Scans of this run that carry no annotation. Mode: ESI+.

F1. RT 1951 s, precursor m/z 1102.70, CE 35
| m/z | rel. int. |
|---|---|
| 666.30 | 100 |
| 665.24 | 78 |
| 1084.61 | 37 |
| 1044.41 | 32 |
| 648.39 | 28 |
| 485.38 | 24 |
| 647.32 | 23 |
| 486.22 | 21 |
| 607.20 | 11 |
| 608.21 | 10 |

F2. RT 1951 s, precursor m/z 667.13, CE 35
| m/z | rel. int. |
|---|---|
| 345.09 | 100 |
| 330.04 | 10 |
| 323.00 | 10 |
| 269.17 | 5 |
| 230.02 | 3 |
| 305.05 | 3 |
| 241.16 | 2 |

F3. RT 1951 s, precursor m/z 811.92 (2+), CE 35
| m/z | rel. int. |
|---|---|
| 737.06 | 100 |
| 680.39 | 96 |
| 736.43 | 25 |
| 1165.46 | 24 |
| 666.23 | 23 |
| 722.78 | 15 |
| 1222.50 | 13 |
| 788.31 | 12 |
| 1164.48 | 12 |
| 793.55 | 11 |

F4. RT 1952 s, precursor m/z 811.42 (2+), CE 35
| m/z | rel. int. |
|---|---|
| 736.98 | 100 |
| 736.33 | 85 |
| 680.51 | 79 |
| 679.70 | 50 |
| 666.07 | 35 |
| 722.71 | 30 |
| 1164.47 | 26 |
| 1165.46 | 24 |
| 788.02 | 21 |
| 1065.40 | 18 |

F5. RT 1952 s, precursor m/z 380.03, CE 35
| m/z | rel. int. |
|---|---|
| 311.95 | 100 |
| 311.13 | 32 |
| 310.16 | 10 |

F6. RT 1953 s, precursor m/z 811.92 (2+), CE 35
| m/z | rel. int. |
|---|---|
| 736.71 | 100 |
| 680.22 | 76 |
| 737.43 | 48 |
| 722.99 | 30 |
| 666.55 | 27 |
| 681.01 | 24 |
| 1165.46 | 24 |
| 788.52 | 21 |
| 1222.52 | 12 |
| 793.58 | 12 |

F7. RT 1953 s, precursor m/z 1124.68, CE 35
| m/z | rel. int. |
|---|---|
| 1066.58 | 100 |
| 1106.59 | 28 |
| 1065.72 | 25 |
| 995.54 | 8 |
| 1067.55 | 8 |
| 1038.63 | 7 |
| 1105.83 | 5 |
| 864.43 | 4 |
| 1096.66 | 3 |
| 994.58 | 2 |

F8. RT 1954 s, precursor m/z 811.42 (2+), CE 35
| m/z | rel. int. |
|---|---|
| 736.96 | 100 |
| 736.25 | 70 |
| 680.44 | 66 |
| 679.75 | 45 |
| 666.09 | 32 |
| 1164.44 | 28 |
| 722.62 | 23 |
| 1165.49 | 22 |
| 788.11 | 21 |
| 1221.52 | 13 |

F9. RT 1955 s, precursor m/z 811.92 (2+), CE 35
| m/z | rel. int. |
|---|---|
| 736.73 | 100 |
| 680.18 | 70 |
| 737.45 | 62 |
| 680.97 | 38 |
| 666.54 | 28 |
| 1165.51 | 26 |
| 722.94 | 25 |
| 788.54 | 24 |
| 1222.47 | 16 |
| 1166.49 | 15 |

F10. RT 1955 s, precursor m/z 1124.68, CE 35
| m/z | rel. int. |
|---|---|
| 1066.56 | 100 |
| 1106.56 | 27 |
| 1065.57 | 25 |
| 995.67 | 8 |
| 1067.53 | 6 |
| 1038.61 | 5 |
| 1105.50 | 4 |
| 1096.64 | 3 |
| 864.52 | 3 |
| 994.66 | 3 |

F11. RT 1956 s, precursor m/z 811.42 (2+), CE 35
| m/z | rel. int. |
|---|---|
| 736.55 | 100 |
| 680.03 | 74 |
| 1164.41 | 20 |
| 737.34 | 20 |
| 680.95 | 18 |
| 788.12 | 17 |
| 1165.50 | 16 |
| 666.47 | 16 |
| 722.94 | 12 |
| 665.83 | 12 |

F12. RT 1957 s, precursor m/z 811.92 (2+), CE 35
| m/z | rel. int. |
|---|---|
| 736.98 | 100 |
| 680.22 | 44 |
| 680.95 | 23 |
| 1165.40 | 17 |
| 666.20 | 16 |
| 722.97 | 16 |
| 788.99 | 11 |
| 666.96 | 10 |
| 1166.44 | 10 |
| 737.94 | 10 |

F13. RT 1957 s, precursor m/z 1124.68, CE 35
| m/z | rel. int. |
|---|---|
| 1066.57 | 100 |
| 1065.57 | 42 |
| 1106.57 | 25 |
| 1105.55 | 10 |
| 995.62 | 8 |
| 1038.60 | 6 |
| 1067.63 | 4 |
| 994.55 | 4 |
| 864.45 | 4 |
| 1096.54 | 3 |

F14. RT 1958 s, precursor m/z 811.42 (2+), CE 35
| m/z | rel. int. |
|---|---|
| 736.55 | 100 |
| 680.05 | 66 |
| 666.06 | 23 |
| 737.40 | 22 |
| 722.61 | 22 |
| 1164.43 | 19 |
| 1165.46 | 16 |
| 680.92 | 15 |
| 788.12 | 12 |
| 1221.42 | 10 |

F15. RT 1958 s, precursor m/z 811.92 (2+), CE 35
| m/z | rel. int. |
|---|---|
| 736.73 | 100 |
| 737.44 | 81 |
| 680.15 | 68 |
| 680.93 | 59 |
| 1165.43 | 29 |
| 666.18 | 25 |
| 666.92 | 22 |
| 788.96 | 19 |
| 722.77 | 18 |
| 1166.40 | 18 |

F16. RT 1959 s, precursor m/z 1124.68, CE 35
| m/z | rel. int. |
|---|---|
| 1066.55 | 100 |
| 1065.55 | 52 |
| 1106.55 | 24 |
| 1105.63 | 15 |
| 995.54 | 9 |
| 994.49 | 6 |
| 1038.61 | 6 |
| 1067.59 | 6 |
| 864.45 | 4 |
| 1096.51 | 3 |

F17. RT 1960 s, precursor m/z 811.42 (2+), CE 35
| m/z | rel. int. |
|---|---|
| 736.31 | 100 |
| 736.98 | 100 |
| 679.78 | 72 |
| 680.49 | 63 |
| 666.10 | 38 |
| 1164.49 | 34 |
| 722.61 | 33 |
| 788.10 | 26 |
| 1165.47 | 26 |
| 1221.52 | 17 |

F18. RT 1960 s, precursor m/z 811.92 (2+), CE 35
| m/z | rel. int. |
|---|---|
| 680.41 | 100 |
| 736.72 | 94 |
| 737.46 | 60 |
| 1165.47 | 26 |
| 666.20 | 22 |
| 788.27 | 18 |
| 722.70 | 17 |
| 666.98 | 14 |
| 1222.49 | 14 |
| 723.52 | 13 |

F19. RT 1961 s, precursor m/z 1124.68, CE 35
| m/z | rel. int. |
|---|---|
| 1066.54 | 100 |
| 1106.57 | 28 |
| 1065.64 | 27 |
| 995.50 | 10 |
| 1067.61 | 7 |
| 1038.63 | 5 |
| 1105.66 | 5 |
| 1096.47 | 4 |
| 994.50 | 3 |
| 864.47 | 2 |

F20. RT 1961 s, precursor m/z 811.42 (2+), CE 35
| m/z | rel. int. |
|---|---|
| 736.58 | 100 |
| 680.10 | 75 |
| 1164.46 | 23 |
| 737.41 | 23 |
| 666.12 | 22 |
| 1165.47 | 16 |
| 722.98 | 13 |
| 680.95 | 12 |
| 722.28 | 11 |
| 1065.37 | 10 |

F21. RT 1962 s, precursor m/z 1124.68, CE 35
| m/z | rel. int. |
|---|---|
| 1066.56 | 100 |
| 1065.69 | 38 |
| 1106.59 | 31 |
| 1067.62 | 9 |
| 995.54 | 7 |
| 1038.61 | 7 |
| 1105.57 | 7 |
| 994.55 | 4 |
| 864.47 | 4 |
| 1096.64 | 3 |

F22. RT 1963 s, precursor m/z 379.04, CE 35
| m/z | rel. int. |
|---|---|
| 310.93 | 100 |
| 309.96 | 69 |

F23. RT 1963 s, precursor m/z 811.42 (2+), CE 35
| m/z | rel. int. |
|---|---|
| 736.95 | 100 |
| 680.44 | 71 |
| 736.24 | 70 |
| 679.73 | 53 |
| 666.09 | 34 |
| 1164.48 | 29 |
| 722.61 | 25 |
| 1165.46 | 23 |
| 787.89 | 15 |
| 1221.45 | 14 |

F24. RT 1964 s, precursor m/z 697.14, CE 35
| m/z | rel. int. |
|---|---|
| 345.06 | 100 |
| 330.07 | 15 |
| 353.00 | 13 |
| 260.05 | 10 |
| 335.03 | 3 |
| 299.09 | 2 |

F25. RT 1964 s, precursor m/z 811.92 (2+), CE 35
| m/z | rel. int. |
|---|---|
| 736.94 | 100 |
| 680.50 | 62 |
| 1165.45 | 18 |
| 666.25 | 17 |
| 722.80 | 13 |
| 788.32 | 12 |
| 679.81 | 9 |
| 723.56 | 9 |
| 1222.50 | 9 |
| 1166.51 | 8 |

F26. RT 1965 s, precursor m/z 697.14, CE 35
| m/z | rel. int. |
|---|---|
| 345.03 | 100 |
| 330.04 | 14 |
| 353.09 | 12 |
| 260.10 | 10 |
| 299.12 | 3 |
| 335.10 | 2 |

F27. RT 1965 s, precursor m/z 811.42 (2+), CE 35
| m/z | rel. int. |
|---|---|
| 736.97 | 100 |
| 736.30 | 77 |
| 680.46 | 69 |
| 679.73 | 45 |
| 666.06 | 33 |
| 788.05 | 26 |
| 1164.49 | 25 |
| 722.66 | 24 |
| 1165.48 | 21 |
| 1221.46 | 15 |

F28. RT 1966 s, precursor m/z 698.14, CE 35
| m/z | rel. int. |
|---|---|
| 345.07 | 100 |
| 346.06 | 17 |
| 330.01 | 15 |
| 353.02 | 13 |
| 260.09 | 9 |
| 334.98 | 3 |
| 331.20 | 2 |
| 299.01 | 2 |
| 354.15 | 2 |

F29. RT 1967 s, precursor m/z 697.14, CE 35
| m/z | rel. int. |
|---|---|
| 345.05 | 100 |
| 330.09 | 14 |
| 353.03 | 13 |
| 260.09 | 8 |
| 335.10 | 2 |

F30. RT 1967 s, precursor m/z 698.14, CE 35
| m/z | rel. int. |
|---|---|
| 345.10 | 100 |
| 346.10 | 16 |
| 330.00 | 16 |
| 353.04 | 14 |
| 260.06 | 9 |
| 335.03 | 3 |
| 331.17 | 2 |
| 299.05 | 2 |
| 354.15 | 2 |

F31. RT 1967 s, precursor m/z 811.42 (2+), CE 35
| m/z | rel. int. |
|---|---|
| 736.99 | 100 |
| 680.06 | 89 |
| 736.25 | 60 |
| 1164.49 | 24 |
| 788.07 | 23 |
| 722.67 | 23 |
| 1165.46 | 16 |
| 680.99 | 15 |
| 665.76 | 12 |
| 1221.48 | 12 |

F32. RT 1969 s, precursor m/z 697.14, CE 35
| m/z | rel. int. |
|---|---|
| 345.05 | 100 |
| 330.11 | 15 |
| 353.02 | 13 |
| 260.08 | 9 |
| 334.98 | 3 |
| 299.14 | 3 |

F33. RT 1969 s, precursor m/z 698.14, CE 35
| m/z | rel. int. |
|---|---|
| 345.06 | 100 |
| 346.07 | 33 |
| 330.02 | 16 |
| 352.96 | 14 |
| 260.03 | 10 |
| 331.15 | 5 |
| 353.98 | 4 |
| 261.10 | 3 |
| 299.13 | 3 |

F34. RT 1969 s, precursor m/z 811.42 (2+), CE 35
| m/z | rel. int. |
|---|---|
| 736.58 | 100 |
| 680.09 | 69 |
| 737.34 | 22 |
| 722.65 | 20 |
| 788.06 | 19 |
| 666.48 | 18 |
| 1165.44 | 17 |
| 1164.43 | 17 |
| 680.99 | 14 |
| 665.77 | 12 |

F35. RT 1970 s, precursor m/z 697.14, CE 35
| m/z | rel. int. |
|---|---|
| 345.05 | 100 |
| 330.09 | 14 |
| 353.01 | 13 |
| 260.09 | 9 |
| 299.18 | 3 |
| 334.98 | 2 |

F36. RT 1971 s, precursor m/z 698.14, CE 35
| m/z | rel. int. |
|---|---|
| 345.05 | 100 |
| 346.06 | 29 |
| 330.07 | 15 |
| 353.02 | 13 |
| 260.03 | 9 |
| 331.09 | 4 |
| 354.10 | 3 |
| 261.03 | 3 |
| 299.07 | 2 |
| 335.01 | 2 |

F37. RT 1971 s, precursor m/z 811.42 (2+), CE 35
| m/z | rel. int. |
|---|---|
| 736.65 | 100 |
| 680.12 | 69 |
| 737.50 | 30 |
| 788.34 | 24 |
| 680.89 | 23 |
| 723.00 | 21 |
| 1165.43 | 21 |
| 666.18 | 20 |
| 1164.41 | 16 |
| 1222.49 | 11 |

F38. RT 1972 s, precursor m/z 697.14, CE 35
| m/z | rel. int. |
|---|---|
| 345.09 | 100 |
| 330.10 | 14 |
| 353.08 | 13 |
| 260.05 | 9 |
| 299.06 | 3 |

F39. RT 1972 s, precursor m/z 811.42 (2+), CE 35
| m/z | rel. int. |
|---|---|
| 736.60 | 100 |
| 680.03 | 62 |
| 666.04 | 21 |
| 722.64 | 19 |
| 1164.50 | 18 |
| 737.46 | 18 |
| 788.15 | 16 |
| 1165.47 | 15 |
| 680.92 | 14 |
| 1222.48 | 9 |

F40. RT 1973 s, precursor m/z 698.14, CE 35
| m/z | rel. int. |
|---|---|
| 345.09 | 100 |
| 346.06 | 38 |
| 330.07 | 15 |
| 353.04 | 14 |
| 260.09 | 11 |
| 331.10 | 5 |
| 354.10 | 4 |
| 261.12 | 4 |
| 299.07 | 2 |
| 335.01 | 2 |

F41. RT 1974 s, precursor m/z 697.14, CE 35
| m/z | rel. int. |
|---|---|
| 345.01 | 100 |
| 330.08 | 16 |
| 353.01 | 13 |
| 260.07 | 9 |
| 299.13 | 2 |
| 334.99 | 2 |

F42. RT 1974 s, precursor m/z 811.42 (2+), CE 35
| m/z | rel. int. |
|---|---|
| 736.54 | 100 |
| 680.08 | 66 |
| 666.07 | 23 |
| 1164.48 | 20 |
| 737.39 | 19 |
| 1165.42 | 12 |
| 723.05 | 12 |
| 788.52 | 11 |
| 680.97 | 11 |
| 1221.48 | 10 |

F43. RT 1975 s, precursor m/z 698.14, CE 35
| m/z | rel. int. |
|---|---|
| 345.08 | 100 |
| 346.05 | 47 |
| 330.06 | 14 |
| 353.06 | 13 |
| 260.07 | 10 |
| 354.08 | 6 |
| 331.11 | 6 |
| 261.14 | 5 |
| 299.10 | 3 |
| 335.05 | 3 |

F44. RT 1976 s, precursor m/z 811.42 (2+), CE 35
| m/z | rel. int. |
|---|---|
| 736.60 | 100 |
| 680.44 | 46 |
| 679.72 | 31 |
| 1164.49 | 18 |
| 722.65 | 17 |
| 737.43 | 16 |
| 666.45 | 16 |
| 1165.47 | 16 |
| 788.09 | 15 |
| 665.74 | 11 |

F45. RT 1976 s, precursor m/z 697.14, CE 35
| m/z | rel. int. |
|---|---|
| 345.05 | 100 |
| 330.10 | 15 |
| 353.08 | 11 |
| 260.10 | 9 |
| 335.05 | 3 |
| 299.04 | 2 |

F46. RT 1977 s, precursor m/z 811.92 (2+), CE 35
| m/z | rel. int. |
|---|---|
| 736.74 | 100 |
| 680.18 | 76 |
| 737.46 | 68 |
| 680.97 | 39 |
| 723.03 | 31 |
| 666.27 | 29 |
| 1165.48 | 26 |
| 788.52 | 26 |
| 1164.56 | 15 |
| 1166.44 | 15 |

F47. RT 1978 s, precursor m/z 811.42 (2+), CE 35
| m/z | rel. int. |
|---|---|
| 736.57 | 100 |
| 680.47 | 50 |
| 679.69 | 35 |
| 737.40 | 21 |
| 1164.44 | 20 |
| 1165.43 | 18 |
| 723.04 | 17 |
| 666.47 | 16 |
| 665.74 | 13 |
| 788.50 | 12 |

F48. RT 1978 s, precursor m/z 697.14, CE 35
| m/z | rel. int. |
|---|---|
| 345.10 | 100 |
| 330.08 | 14 |
| 353.04 | 12 |
| 260.04 | 9 |
| 335.05 | 3 |
| 299.12 | 2 |

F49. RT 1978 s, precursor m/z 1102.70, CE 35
| m/z | rel. int. |
|---|---|
| 665.26 | 100 |
| 666.32 | 94 |
| 1084.39 | 43 |
| 647.31 | 37 |
| 1044.25 | 27 |
| 648.28 | 23 |
| 486.16 | 20 |
| 485.22 | 18 |
| 607.27 | 14 |
| 892.30 | 12 |

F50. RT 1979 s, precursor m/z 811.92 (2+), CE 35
| m/z | rel. int. |
|---|---|
| 736.75 | 100 |
| 680.25 | 81 |
| 737.45 | 58 |
| 680.99 | 32 |
| 788.55 | 28 |
| 666.27 | 26 |
| 1165.44 | 26 |
| 722.87 | 21 |
| 1222.52 | 14 |
| 793.64 | 13 |

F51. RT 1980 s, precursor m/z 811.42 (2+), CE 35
| m/z | rel. int. |
|---|---|
| 680.06 | 100 |
| 736.95 | 92 |
| 736.22 | 73 |
| 666.05 | 41 |
| 1164.45 | 32 |
| 722.60 | 28 |
| 788.08 | 22 |
| 1165.52 | 22 |
| 680.93 | 16 |
| 1221.37 | 14 |

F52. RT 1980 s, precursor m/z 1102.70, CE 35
| m/z | rel. int. |
|---|---|
| 666.32 | 100 |
| 665.22 | 75 |
| 1084.48 | 42 |
| 648.26 | 32 |
| 1044.26 | 29 |
| 647.23 | 23 |
| 486.26 | 20 |
| 485.26 | 20 |
| 892.14 | 16 |
| 893.33 | 10 |

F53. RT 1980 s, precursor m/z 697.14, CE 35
| m/z | rel. int. |
|---|---|
| 345.05 | 100 |
| 330.01 | 17 |
| 353.04 | 15 |
| 260.16 | 10 |
| 335.01 | 3 |
| 299.11 | 3 |

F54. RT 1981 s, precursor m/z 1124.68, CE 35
| m/z | rel. int. |
|---|---|
| 1066.53 | 100 |
| 1065.59 | 64 |
| 1106.57 | 28 |
| 1105.56 | 15 |
| 995.62 | 8 |
| 994.54 | 6 |
| 1038.54 | 6 |
| 1067.52 | 6 |
| 1037.54 | 4 |
| 1096.53 | 3 |

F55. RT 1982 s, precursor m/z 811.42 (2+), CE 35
| m/z | rel. int. |
|---|---|
| 736.98 | 100 |
| 736.28 | 77 |
| 680.46 | 72 |
| 679.75 | 43 |
| 1164.46 | 32 |
| 788.06 | 25 |
| 1165.48 | 24 |
| 722.61 | 24 |
| 666.47 | 22 |
| 665.83 | 20 |

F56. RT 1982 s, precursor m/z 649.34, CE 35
| m/z | rel. int. |
|---|---|
| 345.26 | 100 |
| 613.28 | 80 |
| 229.38 | 54 |
| 466.96 | 52 |
| 592.45 | 38 |
| 361.31 | 28 |
| 411.10 | 28 |
| 477.05 | 26 |
| 366.11 | 21 |
| 631.36 | 21 |

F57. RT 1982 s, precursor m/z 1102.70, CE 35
| m/z | rel. int. |
|---|---|
| 666.25 | 100 |
| 665.22 | 78 |
| 1084.50 | 43 |
| 1044.35 | 31 |
| 486.19 | 25 |
| 648.33 | 23 |
| 485.28 | 21 |
| 647.22 | 21 |
| 607.24 | 14 |
| 608.29 | 14 |

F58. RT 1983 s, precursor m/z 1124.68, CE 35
| m/z | rel. int. |
|---|---|
| 1066.52 | 100 |
| 1106.58 | 26 |
| 1065.56 | 17 |
| 995.61 | 8 |
| 1067.65 | 7 |
| 1038.59 | 7 |
| 1096.71 | 4 |
| 864.50 | 4 |
| 1105.85 | 3 |
| 994.64 | 2 |

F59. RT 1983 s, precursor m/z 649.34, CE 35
| m/z | rel. int. |
|---|---|
| 534.04 | 100 |
| 487.29 | 50 |
| 621.43 | 31 |
| 463.30 | 18 |

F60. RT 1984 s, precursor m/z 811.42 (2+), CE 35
| m/z | rel. int. |
|---|---|
| 736.56 | 100 |
| 680.05 | 68 |
| 1164.47 | 20 |
| 737.46 | 20 |
| 666.54 | 18 |
| 1165.51 | 16 |
| 665.82 | 14 |
| 723.06 | 14 |
| 680.96 | 13 |
| 788.12 | 13 |

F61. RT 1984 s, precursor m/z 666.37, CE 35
| m/z | rel. int. |
|---|---|
| 631.07 | 100 |
| 469.15 | 64 |
| 648.35 | 63 |
| 608.22 | 57 |
| 639.31 | 50 |
| 486.75 | 46 |
| 574.27 | 42 |
| 210.37 | 41 |
| 505.20 | 40 |
| 307.37 | 38 |

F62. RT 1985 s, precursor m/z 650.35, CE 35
| m/z | rel. int. |
|---|---|
| 272.60 | 100 |
| 618.08 | 73 |
| 439.55 | 70 |
| 549.19 | 41 |
| 264.25 | 38 |
| 576.62 | 38 |
| 368.31 | 29 |
| 614.03 | 24 |
| 570.12 | 23 |
| 605.01 | 22 |

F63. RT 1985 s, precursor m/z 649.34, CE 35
| m/z | rel. int. |
|---|---|
| 221.12 | 100 |
| 215.50 | 97 |
| 393.35 | 88 |
| 560.20 | 52 |
| 316.36 | 50 |
| 300.30 | 41 |
| 563.31 | 32 |
| 631.29 | 31 |
| 553.12 | 26 |
| 365.24 | 23 |

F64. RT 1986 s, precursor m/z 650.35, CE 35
| m/z | rel. int. |
|---|---|
| 184.00 | 100 |
| 297.94 | 87 |
| 427.06 | 73 |
| 490.48 | 67 |
| 195.25 | 52 |
| 606.24 | 50 |
| 221.14 | 24 |
| 616.44 | 24 |
| 632.27 | 22 |
| 359.82 | 22 |

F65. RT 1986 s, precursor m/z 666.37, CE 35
| m/z | rel. int. |
|---|---|
| 469.27 | 100 |
| 616.38 | 55 |
| 648.44 | 53 |
| 638.46 | 36 |
| 505.63 | 29 |
| 611.43 | 24 |
| 487.09 | 23 |
| 345.08 | 22 |
| 443.61 | 17 |
| 631.35 | 17 |

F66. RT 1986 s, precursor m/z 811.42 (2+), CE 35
| m/z | rel. int. |
|---|---|
| 736.62 | 100 |
| 680.06 | 60 |
| 737.46 | 20 |
| 666.09 | 20 |
| 1164.51 | 18 |
| 722.63 | 17 |
| 1165.53 | 17 |
| 680.91 | 15 |
| 788.16 | 14 |
| 1222.42 | 10 |

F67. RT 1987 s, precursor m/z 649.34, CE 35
| m/z | rel. int. |
|---|---|
| 545.25 | 100 |
| 631.39 | 81 |
| 339.07 | 81 |
| 590.56 | 69 |
| 517.25 | 64 |
| 523.26 | 60 |
| 587.63 | 53 |
| 622.30 | 50 |
| 562.05 | 38 |

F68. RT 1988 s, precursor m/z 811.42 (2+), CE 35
| m/z | rel. int. |
|---|---|
| 736.54 | 100 |
| 680.01 | 65 |
| 737.44 | 23 |
| 1164.46 | 21 |
| 1165.44 | 16 |
| 788.64 | 15 |
| 666.46 | 14 |
| 680.92 | 13 |
| 723.01 | 13 |
| 665.71 | 11 |

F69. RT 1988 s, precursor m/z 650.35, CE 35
| m/z | rel. int. |
|---|---|
| 184.23 | 100 |
| 632.15 | 94 |
| 595.22 | 53 |
| 420.90 | 48 |
| 280.81 | 41 |
| 225.01 | 26 |
| 617.42 | 23 |
| 363.13 | 19 |
| 623.22 | 18 |

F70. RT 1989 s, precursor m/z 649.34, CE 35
| m/z | rel. int. |
|---|---|
| 590.33 | 100 |
| 467.12 | 54 |
| 625.72 | 31 |
| 613.22 | 29 |
| 616.79 | 25 |
| 262.93 | 23 |
| 347.49 | 19 |
| 631.15 | 19 |

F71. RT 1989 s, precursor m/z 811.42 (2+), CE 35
| m/z | rel. int. |
|---|---|
| 680.07 | 100 |
| 737.03 | 98 |
| 736.29 | 91 |
| 666.04 | 37 |
| 1164.41 | 31 |
| 788.04 | 27 |
| 723.05 | 23 |
| 1165.43 | 21 |
| 1221.42 | 20 |
| 680.98 | 17 |

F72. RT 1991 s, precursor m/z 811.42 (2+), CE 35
| m/z | rel. int. |
|---|---|
| 736.97 | 100 |
| 736.23 | 79 |
| 679.79 | 61 |
| 680.45 | 61 |
| 666.04 | 37 |
| 1164.47 | 34 |
| 722.66 | 30 |
| 1165.48 | 23 |
| 788.63 | 18 |
| 1221.45 | 17 |

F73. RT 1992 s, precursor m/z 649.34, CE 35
| m/z | rel. int. |
|---|---|
| 632.45 | 100 |
| 195.27 | 55 |
| 576.09 | 41 |
| 344.97 | 33 |
| 448.20 | 29 |
| 634.50 | 26 |
| 588.55 | 17 |
| 617.62 | 16 |
| 458.06 | 16 |
| 603.48 | 14 |

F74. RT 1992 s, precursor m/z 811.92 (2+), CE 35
| m/z | rel. int. |
|---|---|
| 736.96 | 100 |
| 680.20 | 49 |
| 680.99 | 28 |
| 1165.46 | 18 |
| 666.18 | 16 |
| 722.76 | 11 |
| 737.95 | 11 |
| 788.29 | 11 |
| 788.97 | 10 |
| 1222.47 | 10 |

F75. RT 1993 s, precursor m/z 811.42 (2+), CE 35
| m/z | rel. int. |
|---|---|
| 736.55 | 100 |
| 680.07 | 74 |
| 737.45 | 26 |
| 666.05 | 25 |
| 788.17 | 23 |
| 1164.44 | 22 |
| 1165.42 | 20 |
| 722.62 | 18 |
| 680.83 | 17 |
| 1222.52 | 11 |

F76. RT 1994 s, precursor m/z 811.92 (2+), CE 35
| m/z | rel. int. |
|---|---|
| 736.71 | 100 |
| 680.18 | 78 |
| 737.46 | 69 |
| 680.95 | 41 |
| 666.20 | 32 |
| 1165.47 | 27 |
| 722.80 | 21 |
| 788.30 | 17 |
| 1222.51 | 16 |
| 723.52 | 14 |

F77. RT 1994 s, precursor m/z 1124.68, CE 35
| m/z | rel. int. |
|---|---|
| 1066.60 | 100 |
| 1065.77 | 47 |
| 1106.60 | 30 |
| 1067.54 | 9 |
| 995.56 | 8 |
| 1038.56 | 7 |
| 1105.56 | 7 |
| 864.45 | 4 |
| 1096.61 | 4 |
| 994.45 | 3 |

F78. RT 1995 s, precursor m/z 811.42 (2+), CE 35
| m/z | rel. int. |
|---|---|
| 736.97 | 100 |
| 736.23 | 70 |
| 680.46 | 57 |
| 679.71 | 39 |
| 665.99 | 31 |
| 1164.42 | 26 |
| 722.67 | 24 |
| 1165.43 | 21 |
| 788.09 | 18 |
| 1221.44 | 16 |

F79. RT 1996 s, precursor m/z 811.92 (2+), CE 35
| m/z | rel. int. |
|---|---|
| 736.74 | 100 |
| 680.22 | 72 |
| 737.45 | 69 |
| 680.97 | 50 |
| 1165.44 | 27 |
| 788.59 | 25 |
| 666.21 | 22 |
| 1166.42 | 18 |
| 722.73 | 18 |
| 723.47 | 15 |

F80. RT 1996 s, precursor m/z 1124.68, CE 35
| m/z | rel. int. |
|---|---|
| 1066.55 | 100 |
| 1065.56 | 35 |
| 1106.56 | 25 |
| 995.52 | 8 |
| 1067.55 | 8 |
| 1105.57 | 7 |
| 1038.54 | 7 |
| 994.46 | 3 |
| 864.57 | 3 |
| 1096.50 | 3 |

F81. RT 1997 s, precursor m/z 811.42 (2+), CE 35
| m/z | rel. int. |
|---|---|
| 736.69 | 100 |
| 680.14 | 63 |
| 666.12 | 20 |
| 1165.42 | 19 |
| 722.64 | 16 |
| 737.52 | 15 |
| 788.14 | 13 |
| 1164.41 | 12 |
| 681.09 | 11 |
| 1222.46 | 10 |

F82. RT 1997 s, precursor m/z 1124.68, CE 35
| m/z | rel. int. |
|---|---|
| 1066.58 | 100 |
| 1065.58 | 39 |
| 1106.59 | 27 |
| 995.54 | 9 |
| 1105.54 | 8 |
| 1067.59 | 7 |
| 1038.68 | 5 |
| 994.45 | 5 |
| 864.49 | 4 |
| 1096.61 | 3 |

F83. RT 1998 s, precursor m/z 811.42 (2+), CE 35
| m/z | rel. int. |
|---|---|
| 736.57 | 100 |
| 680.01 | 66 |
| 666.05 | 20 |
| 1164.43 | 17 |
| 722.62 | 15 |
| 737.44 | 15 |
| 788.04 | 14 |
| 681.02 | 12 |
| 1165.49 | 12 |
| 1221.47 | 10 |

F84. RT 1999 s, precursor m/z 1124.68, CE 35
| m/z | rel. int. |
|---|---|
| 1066.57 | 100 |
| 1065.73 | 32 |
| 1106.62 | 29 |
| 995.53 | 9 |
| 1067.57 | 8 |
| 1038.55 | 7 |
| 1105.70 | 6 |
| 1096.52 | 5 |
| 864.48 | 4 |
| 994.47 | 3 |

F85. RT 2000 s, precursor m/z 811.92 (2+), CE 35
| m/z | rel. int. |
|---|---|
| 737.06 | 100 |
| 680.95 | 47 |
| 680.16 | 39 |
| 1165.44 | 15 |
| 1166.46 | 14 |
| 788.61 | 13 |
| 737.92 | 13 |
| 723.54 | 12 |
| 666.16 | 11 |
| 722.78 | 10 |

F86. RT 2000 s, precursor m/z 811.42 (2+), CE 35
| m/z | rel. int. |
|---|---|
| 736.65 | 100 |
| 680.47 | 49 |
| 679.84 | 38 |
| 666.10 | 27 |
| 1164.51 | 24 |
| 1165.45 | 21 |
| 722.70 | 20 |
| 737.39 | 16 |
| 788.13 | 14 |
| 1222.55 | 12 |

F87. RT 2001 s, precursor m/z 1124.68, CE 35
| m/z | rel. int. |
|---|---|
| 1066.58 | 100 |
| 1106.62 | 25 |
| 1065.74 | 18 |
| 1067.58 | 9 |
| 995.55 | 8 |
| 1038.59 | 6 |
| 1105.72 | 5 |
| 1096.61 | 4 |
| 864.55 | 3 |
| 1107.63 | 3 |

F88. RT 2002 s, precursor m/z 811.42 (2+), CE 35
| m/z | rel. int. |
|---|---|
| 736.65 | 100 |
| 680.08 | 67 |
| 737.48 | 25 |
| 666.17 | 23 |
| 1165.43 | 20 |
| 1164.48 | 16 |
| 722.62 | 15 |
| 680.91 | 14 |
| 788.62 | 14 |
| 1222.46 | 10 |

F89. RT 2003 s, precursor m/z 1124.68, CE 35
| m/z | rel. int. |
|---|---|
| 1066.57 | 100 |
| 1106.51 | 33 |
| 1065.79 | 27 |
| 995.59 | 9 |
| 1067.66 | 9 |
| 1038.64 | 6 |
| 864.39 | 3 |
| 1096.74 | 3 |
| 1107.65 | 2 |
| 949.64 | 2 |

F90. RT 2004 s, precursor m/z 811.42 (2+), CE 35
| m/z | rel. int. |
|---|---|
| 736.56 | 100 |
| 680.06 | 70 |
| 666.08 | 23 |
| 1164.43 | 19 |
| 788.17 | 18 |
| 1165.45 | 18 |
| 737.45 | 17 |
| 723.06 | 15 |
| 680.95 | 12 |
| 722.29 | 10 |

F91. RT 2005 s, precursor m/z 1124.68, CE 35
| m/z | rel. int. |
|---|---|
| 1066.57 | 100 |
| 1065.54 | 34 |
| 1106.57 | 23 |
| 995.53 | 7 |
| 1067.67 | 7 |
| 1038.55 | 6 |
| 1105.59 | 6 |
| 994.54 | 3 |
| 864.58 | 3 |
| 1096.61 | 3 |

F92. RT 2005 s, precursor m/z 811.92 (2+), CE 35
| m/z | rel. int. |
|---|---|
| 736.69 | 100 |
| 737.47 | 74 |
| 680.23 | 71 |
| 680.94 | 47 |
| 788.58 | 28 |
| 723.01 | 28 |
| 1165.49 | 23 |
| 666.58 | 21 |
| 1166.46 | 15 |
| 1222.49 | 15 |

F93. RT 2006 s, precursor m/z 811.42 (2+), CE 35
| m/z | rel. int. |
|---|---|
| 736.76 | 100 |
| 680.09 | 62 |
| 666.06 | 24 |
| 680.94 | 17 |
| 722.73 | 15 |
| 1165.43 | 15 |
| 788.52 | 14 |
| 1164.42 | 12 |
| 1222.39 | 10 |
| 793.93 | 8 |

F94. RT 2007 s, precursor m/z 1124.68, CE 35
| m/z | rel. int. |
|---|---|
| 1066.54 | 100 |
| 1065.48 | 30 |
| 1106.58 | 23 |
| 1105.75 | 9 |
| 995.55 | 9 |
| 1067.64 | 8 |
| 1038.59 | 6 |
| 864.44 | 4 |
| 1096.54 | 3 |
| 994.47 | 3 |

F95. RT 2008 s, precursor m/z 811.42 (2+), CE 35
| m/z | rel. int. |
|---|---|
| 736.59 | 100 |
| 680.08 | 70 |
| 737.47 | 21 |
| 1165.44 | 20 |
| 1164.45 | 18 |
| 666.46 | 15 |
| 681.01 | 15 |
| 1222.44 | 11 |
| 788.47 | 11 |
| 723.06 | 11 |

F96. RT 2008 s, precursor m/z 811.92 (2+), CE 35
| m/z | rel. int. |
|---|---|
| 736.74 | 100 |
| 680.17 | 69 |
| 737.46 | 58 |
| 680.96 | 40 |
| 666.17 | 26 |
| 1165.39 | 26 |
| 666.96 | 20 |
| 722.78 | 17 |
| 788.32 | 16 |
| 1222.51 | 15 |

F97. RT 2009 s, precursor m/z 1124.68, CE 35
| m/z | rel. int. |
|---|---|
| 1066.53 | 100 |
| 1065.50 | 34 |
| 1106.57 | 23 |
| 1105.64 | 10 |
| 995.54 | 8 |
| 1067.62 | 6 |
| 1038.54 | 6 |
| 994.46 | 4 |
| 1096.55 | 4 |
| 864.49 | 3 |

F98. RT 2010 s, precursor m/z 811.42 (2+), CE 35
| m/z | rel. int. |
|---|---|
| 736.53 | 100 |
| 680.09 | 71 |
| 722.56 | 22 |
| 737.41 | 21 |
| 1164.46 | 20 |
| 666.60 | 19 |
| 1165.46 | 15 |
| 665.83 | 13 |
| 681.00 | 12 |
| 788.49 | 12 |

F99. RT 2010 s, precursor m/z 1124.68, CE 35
| m/z | rel. int. |
|---|---|
| 1066.53 | 100 |
| 1106.50 | 30 |
| 1065.61 | 19 |
| 1067.61 | 8 |
| 995.51 | 8 |
| 1038.59 | 7 |
| 1096.54 | 3 |
| 1107.69 | 3 |
| 1062.69 | 3 |
| 864.41 | 2 |

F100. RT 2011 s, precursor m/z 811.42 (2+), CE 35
| m/z | rel. int. |
|---|---|
| 736.64 | 100 |
| 680.50 | 57 |
| 679.83 | 38 |
| 666.17 | 24 |
| 737.48 | 23 |
| 1165.45 | 21 |
| 722.68 | 19 |
| 1164.34 | 15 |
| 788.09 | 15 |
| 1222.53 | 12 |

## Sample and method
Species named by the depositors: Spinacia oleracea
Instrument: LTQ-FT (Thermo Fisher Scientific)
Sample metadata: tissue: leaf; organism: Spinacia oleracea; cultivar: Wasesaradaakari; treatment: UV cut film
Repository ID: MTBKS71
